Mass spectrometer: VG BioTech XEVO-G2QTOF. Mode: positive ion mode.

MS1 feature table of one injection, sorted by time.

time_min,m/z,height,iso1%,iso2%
12.83,113.519,2.0e2,-,-
12.83,242.978,1.3e2,-,-
12.84,158.983,2.8e2,-,-
12.84,160.984,2.8e2,-,-
12.84,148.057,2.6e2,-,-
12.84,169.085,2.3e2,-,-
12.84,94.043,2.2e2,-,-
12.84,200.966,1.1e2,-,-
12.87,130.009,2.4e2,-,-
12.87,106.084,2.2e2,-,-
12.88,125.963,3.1e2,-,-
12.88,144.979,2.7e2,-,-
12.88,143.039,1.6e2,-,-
12.88,224.997,1.6e2,-,-
12.88,137.988,1.4e2,-,-
12.88,200.973,1.4e2,-,-
12.88,156.969,1.2e2,-,-
12.89,238.945,1.3e2,-,-
12.90,249.909,1.5e2,-,-
12.90,146.982,1.3e2,-,-
12.90,184.979,2.3e2,-,-
12.90,159.982,1.5e2,-,-
12.91,160.982,2.9e2,-,-
12.91,284.910,4.2e2,-,-
12.91,201.977,2.6e2,-,-
12.91,258.910,2.2e2,-,-
12.91,353.835,2.1e2,-,-
12.91,125.966,1.7e2,-,-
12.91,352.843,1.1e2,-,-
12.92,249.913,3.0e2,-,-
12.92,165.987,2.6e2,-,-
12.92,252.922,2.0e2,-,-
12.92,146.979,1.8e2,-,-
12.92,179.995,1.4e2,-,-
12.92,215.888,1.1e2,-,-
12.92,159.963,1.1e2,-,-
12.92,149.985,2.6e2,-,-
12.92,413.740,2.4e2,-,-
12.92,124.957,1.7e2,-,-
12.92,280.913,1.3e2,-,-
12.92,124.954,1.1e2,-,-
12.93,258.888,3.7e2,-,-
12.93,186.953,3.0e2,-,-
12.93,144.986,1.6e2,-,-
12.93,224.987,1.5e2,-,-
12.93,214.895,1.4e2,-,-
12.93,150.987,1.2e2,-,-
12.93,149.989,3.5e2,-,-
12.93,112.517,2.6e2,-,-
12.93,239.891,1.5e2,-,-
12.93,108.962,1.5e2,-,-
12.93,242.983,1.3e2,-,-
12.94,130.007,1.6e2,-,-
12.95,140.952,2.8e2,-,-
12.95,140.993,2.3e2,-,-
12.95,186.975,1.6e2,-,-
12.95,153.011,1.3e2,-,-
12.95,90.500,1.2e2,-,-
12.96,274.860,1.5e2,-,-
12.96,147.929,1.4e2,-,-
12.97,223.993,2.2e2,-,-
12.97,183.990,2.2e2,-,-
12.97,141.979,1.5e2,-,-
12.97,99.513,1.2e2,-,-
12.98,190.957,1.7e2,-,-
12.98,102.033,1.5e2,-,-
12.98,102.012,1.4e2,-,-
12.99,109.022,3.0e2,-,-
12.99,90.508,2.8e2,-,-
12.99,181.978,1.7e2,-,-
12.99,149.987,1.6e2,-,-
13.02,159.962,3.0e2,-,-
13.02,90.004,1.6e2,-,-
13.02,239.888,1.1e2,-,-
13.02,227.982,1.1e2,-,-
13.03,186.981,3.4e2,-,-
13.03,181.974,2.0e2,-,-
13.03,137.985,2.0e2,-,-
13.03,111.982,1.5e2,-,-
13.04,147.972,2.4e2,-,-
13.04,143.953,2.0e2,-,-
13.04,170.469,1.6e2,-,-
13.04,149.951,1.4e2,-,-
13.04,88.509,1.2e2,-,-
13.04,117.960,1.2e2,-,-
13.06,167.995,1.8e2,-,-
13.06,111.519,1.5e2,-,-
13.06,183.962,1.2e2,-,-
13.07,169.964,3.5e2,-,-
13.07,180.991,3.1e2,-,-
13.07,140.994,2.3e2,-,-
13.07,149.989,2.3e2,-,-
13.08,140.952,1.3e2,-,-
13.09,137.965,2.0e2,-,-
13.09,91.504,1.3e2,-,-
13.10,156.965,4.0e2,-,-
13.10,165.981,2.7e2,-,-
13.10,210.931,1.4e2,-,-
13.11,126.973,3.6e2,-,-
13.11,111.523,1.3e2,-,-
13.12,199.988,4.3e2,-,-
13.12,183.987,2.3e2,-,-
13.12,242.885,1.6e2,-,-
13.12,208.945,1.3e2,-,-
13.12,174.955,1.2e2,-,-
13.15,111.984,2.2e2,-,-
13.15,90.007,1.9e2,-,-
13.15,172.955,1.7e2,-,-
13.15,158.002,1.4e2,-,-
13.19,114.970,2.1e2,-,-
13.20,117.935,1.3e2,-,-
13.20,142.989,1.1e2,-,-
13.21,234.947,2.0e2,-,-
13.21,193.930,1.9e2,-,-
13.21,186.978,1.6e2,-,-
13.23,200.973,1.3e2,-,-
13.23,145.951,1.1e2,-,-
13.25,193.926,1.8e2,-,-
13.25,184.960,1.7e2,-,-
13.25,275.889,1.1e2,-,-
13.26,128.972,2.0e2,-,-
13.26,172.981,1.6e2,-,-
13.29,145.928,1.9e2,-,-
13.29,169.964,1.7e2,-,-
13.29,98.513,1.3e2,-,-
13.29,304.889,1.2e2,-,-
13.30,163.939,1.7e2,-,-
13.30,234.951,1.3e2,-,-
13.30,187.960,1.1e2,-,-
13.31,131.972,1.8e2,-,-
13.32,180.987,1.4e2,-,-
13.32,210.922,1.2e2,-,-
13.32,117.931,1.1e2,-,-
13.33,142.957,3.7e2,-,-
13.33,143.954,3.1e2,-,-
13.33,303.882,1.8e2,-,-
13.33,275.884,1.5e2,-,-
13.34,145.955,3.0e2,-,-
13.35,89.509,2.0e2,-,-
13.35,99.967,1.6e2,-,-
13.35,117.934,1.2e2,-,-
13.35,147.930,1.2e2,-,-
13.36,112.017,2.4e2,-,-
13.36,183.963,1.4e2,-,-
13.37,258.889,2.0e2,-,-
13.37,126.970,1.6e2,-,-
13.38,241.884,1.9e2,-,-
13.39,112.956,1.7e2,-,-
13.39,147.935,1.2e2,-,-
13.39,126.957,1.1e2,-,-
13.43,112.017,2.3e2,-,-
13.44,258.885,2.1e2,-,-
13.44,184.964,2.1e2,-,-
13.44,131.969,1.4e2,-,-
13.44,140.966,1.1e2,-,-
13.45,163.940,2.5e2,-,-
13.45,118.939,2.2e2,-,-
13.46,154.964,3.0e2,-,-
13.46,187.963,1.8e2,-,-
13.46,89.505,1.5e2,-,-
13.46,118.945,3.2e2,-,-
13.46,186.981,2.3e2,-,-
13.46,275.887,1.4e2,-,-
13.46,111.022,1.4e2,-,-
13.47,156.963,3.2e2,-,-
13.47,183.985,1.8e2,-,-
13.48,128.970,2.1e2,-,-
13.48,164.947,1.2e2,-,-
13.49,276.890,1.4e2,-,-
13.49,100.930,1.8e2,-,-
13.49,140.962,1.2e2,-,-
13.50,156.965,2.2e2,-,-
13.50,163.939,3.5e2,-,-
13.51,169.966,1.4e2,-,-
13.52,107.949,3.2e2,-,-
13.52,187.966,1.8e2,-,-
13.52,149.927,1.2e2,-,-
13.52,112.955,1.5e2,-,-
13.52,114.964,1.4e2,-,-
13.53,145.955,1.7e2,-,-
13.54,171.988,1.6e2,-,-
13.54,154.991,2.0e2,-,-
13.57,117.936,2.1e2,-,-
13.57,128.971,1.5e2,-,-
13.57,147.931,1.3e2,-,-
13.58,107.946,1.6e2,-,-
13.58,183.990,1.5e2,-,-
13.59,143.957,4.1e2,-,-
13.59,96.957,1.6e2,-,-
13.59,258.883,2.1e2,-,-
13.60,161.973,1.4e2,-,-
13.60,140.995,1.4e2,-,-
13.61,145.926,2.6e2,-,-
13.61,112.955,1.2e2,-,-
13.62,154.965,2.5e2,-,-
13.62,276.898,1.2e2,-,-
13.63,182.962,2.5e2,-,-
13.63,172.976,1.5e2,-,-
13.63,100.932,1.5e2,-,-
13.63,169.974,1.4e2,-,-
13.63,287.887,1.3e2,-,-
13.63,89.940,1.2e2,-,-
13.63,107.952,1.7e2,-,-
13.63,111.021,1.1e2,-,-
13.64,241.884,1.7e2,-,-
13.64,164.949,1.4e2,-,-
13.64,140.997,1.3e2,-,-
13.64,184.960,1.1e2,-,-
13.64,145.953,1.9e2,-,-
13.65,182.959,2.2e2,-,-
13.65,137.962,1.7e2,-,-
13.68,145.961,1.6e2,-,-
13.68,154.990,1.4e2,-,-
13.68,116.951,1.4e2,-,-
13.68,147.933,1.2e2,-,-
13.68,89.507,1.1e2,-,-
13.68,156.968,1.6e2,-,-
13.69,161.969,2.2e2,-,-
13.69,235.870,1.6e2,-,-
13.69,153.128,1.3e2,-,-
13.69,155.971,1.1e2,-,-
13.70,171.992,1.7e2,-,-
13.70,131.972,1.2e2,-,-
13.72,193.928,1.4e2,-,-
13.72,241.883,1.2e2,-,-
13.72,131.930,1.2e2,-,-
13.73,187.962,1.4e2,-,-
13.74,145.930,3.0e2,-,-
13.75,154.967,1.9e2,-,-
13.75,99.969,1.1e2,-,-
13.76,163.939,4.2e2,-,-
13.76,145.954,1.7e2,-,-
13.76,164.944,1.5e2,-,-
13.76,202.948,1.3e2,-,-
13.76,100.934,1.3e2,-,-
13.77,186.979,1.8e2,-,-
13.77,187.966,1.3e2,-,-
13.77,182.962,1.8e2,-,-
13.78,171.987,1.3e2,-,-
13.79,117.931,2.0e2,-,-
13.79,258.886,1.6e2,-,-
13.79,276.901,1.2e2,-,-
13.80,183.988,1.4e2,-,-
13.81,142.955,2.2e2,-,-
13.81,182.959,1.3e2,-,-
13.82,107.953,2.7e2,-,-
13.82,111.967,1.3e2,-,-
13.83,241.886,1.3e2,-,-
13.83,116.946,1.1e2,-,-
13.84,131.929,1.3e2,-,-
13.85,159.964,4.3e2,-,-
13.85,154.967,2.6e2,-,-
13.85,258.882,1.6e2,-,-
13.88,100.932,1.6e2,-,-
13.88,96.961,1.5e2,-,-
13.88,297.080,1.2e2,-,-
13.89,156.969,2.2e2,-,-
13.89,145.927,2.7e2,-,-
13.91,136.952,4.1e2,-,-
13.91,182.962,2.3e2,-,-
13.91,89.939,1.4e2,-,-
13.91,171.151,1.1e2,-,-
13.92,100.929,1.2e2,-,-
13.92,186.980,1.2e2,-,-
13.92,223.063,1.1e2,-,-
13.92,116.947,1.5e2,-,-
13.92,145.949,1.4e2,-,-
13.92,235.866,1.2e2,-,-
13.93,156.964,1.4e2,-,-
13.94,143.963,2.5e2,-,-
13.94,145.932,2.0e2,-,-
13.95,258.894,1.2e2,-,-
13.95,184.987,2.8e2,-,-
13.95,164.949,2.1e2,-,-
13.96,146.937,4.1e2,-,-
13.96,161.968,1.8e2,-,-
13.97,258.887,1.7e2,-,-
13.97,182.962,2.6e2,-,-
13.97,156.968,1.8e2,-,-
13.97,128.971,1.2e2,-,-
13.99,186.979,1.2e2,-,-
14.00,145.956,2.0e2,-,-
14.02,160.970,1.8e2,-,-
14.02,131.929,1.2e2,-,-
14.03,128.948,4.2e2,-,-
14.03,97.966,2.3e2,-,-
14.03,235.869,1.3e2,-,-
14.03,200.971,1.2e2,-,-
14.04,154.964,1.5e2,-,-
14.05,89.938,1.3e2,-,-
14.05,97.969,3.5e2,-,-
14.05,143.955,2.1e2,-,-
14.05,187.958,1.1e2,-,-
14.05,182.963,1.9e2,-,-
14.07,107.951,2.3e2,-,-
14.07,193.934,1.2e2,-,-
14.07,142.957,2.8e2,-,-
14.07,161.964,1.2e2,-,-
14.08,142.962,3.9e2,-,-
14.08,156.966,2.0e2,-,-
14.09,186.974,1.1e2,-,-
14.09,193.930,1.2e2,-,-
14.12,100.933,1.1e2,-,-
14.12,184.984,3.1e2,-,-
14.12,107.947,1.8e2,-,-
14.13,145.957,1.8e2,-,-
14.13,184.964,1.2e2,-,-
14.14,97.970,2.3e2,-,-
14.14,140.998,1.5e2,-,-
14.14,116.947,1.3e2,-,-
14.14,187.959,1.8e2,-,-
14.18,154.965,1.2e2,-,-
14.19,171.148,1.1e2,-,-
14.20,107.953,2.2e2,-,-
14.20,258.884,2.0e2,-,-
14.21,117.934,3.9e2,-,-
14.21,149.931,1.1e2,-,-
14.21,147.931,1.7e2,-,-
14.21,89.939,1.6e2,-,-
14.22,143.960,3.0e2,-,-
14.22,142.957,2.7e2,-,-
14.22,164.945,2.0e2,-,-
14.23,184.982,2.0e2,-,-
14.23,145.959,1.7e2,-,-
14.23,139.962,3.2e2,-,-
14.25,161.970,2.0e2,-,-
14.25,156.965,2.5e2,-,-
14.26,128.969,1.5e2,-,-
14.26,142.963,2.4e2,-,-
14.26,131.968,1.2e2,-,-
14.26,154.966,1.1e2,-,-
14.27,145.956,1.4e2,-,-
14.27,171.990,1.1e2,-,-
14.27,159.965,4.2e2,11,-
14.27,258.888,1.4e2,-,-
14.28,107.949,2.7e2,-,-
14.28,100.932,1.3e2,-,-
14.28,164.948,1.1e2,-,-
14.29,182.982,4.4e2,-,-
14.30,117.936,3.9e2,-,-
14.30,97.971,1.3e2,-,-
14.30,112.956,1.6e2,-,-
14.30,153.129,1.2e2,-,-
14.34,136.953,2.0e2,-,-
14.34,100.929,1.6e2,-,-
14.34,187.964,1.3e2,-,-
14.35,164.949,1.2e2,-,-
14.35,89.942,1.1e2,-,-
14.36,89.939,1.2e2,-,-
14.37,161.967,1.1e2,-,-
14.38,97.968,2.3e2,-,-
14.38,131.968,1.2e2,-,-
14.38,182.957,1.1e2,-,-
14.38,156.967,2.3e2,-,-
14.38,107.954,1.8e2,-,-
14.39,146.936,2.4e2,-,-
14.40,164.945,1.6e2,-,-
14.40,145.928,3.7e2,-,-
14.40,136.951,1.8e2,-,-
14.40,149.932,1.1e2,-,-
14.41,100.931,1.1e2,-,-
14.41,113.966,3.7e2,-,-
14.41,96.962,1.8e2,-,-
14.42,142.957,2.9e2,-,-
14.42,186.979,1.5e2,-,-
14.43,145.931,3.2e2,-,-
14.44,223.059,1.1e2,-,-
14.45,258.891,1.2e2,-,-
14.45,97.968,3.2e2,-,-
14.48,143.961,4.0e2,-,-
14.50,96.961,2.7e2,-,-
14.51,136.956,1.2e2,-,-
14.51,164.945,1.8e2,-,-
14.51,160.971,1.1e2,-,-
14.52,182.960,1.6e2,-,-
14.52,143.955,3.0e2,-,-
14.52,142.958,2.6e2,-,-
14.52,128.969,1.2e2,-,-
14.53,153.128,1.3e2,-,-
14.53,158.003,1.3e2,-,-
14.53,89.939,1.2e2,-,-
14.54,139.963,2.8e2,-,-
14.55,156.965,2.5e2,-,-
14.56,184.958,1.1e2,-,-
14.57,145.954,1.9e2,-,-
14.57,202.954,1.2e2,-,-
14.57,154.991,1.1e2,-,-
14.58,169.977,1.3e2,-,-
14.58,128.970,1.1e2,-,-
14.59,241.884,1.2e2,-,-
14.59,182.988,3.1e2,-,-
14.60,161.973,1.1e2,-,-
14.61,145.932,2.2e2,-,-
14.64,117.931,2.0e2,-,-
14.64,184.982,1.6e2,-,-
14.64,275.889,1.2e2,-,-
14.64,147.930,1.2e2,-,-
14.65,142.959,3.0e2,-,-
14.66,184.986,2.6e2,-,-
14.67,159.967,4.1e2,-,-
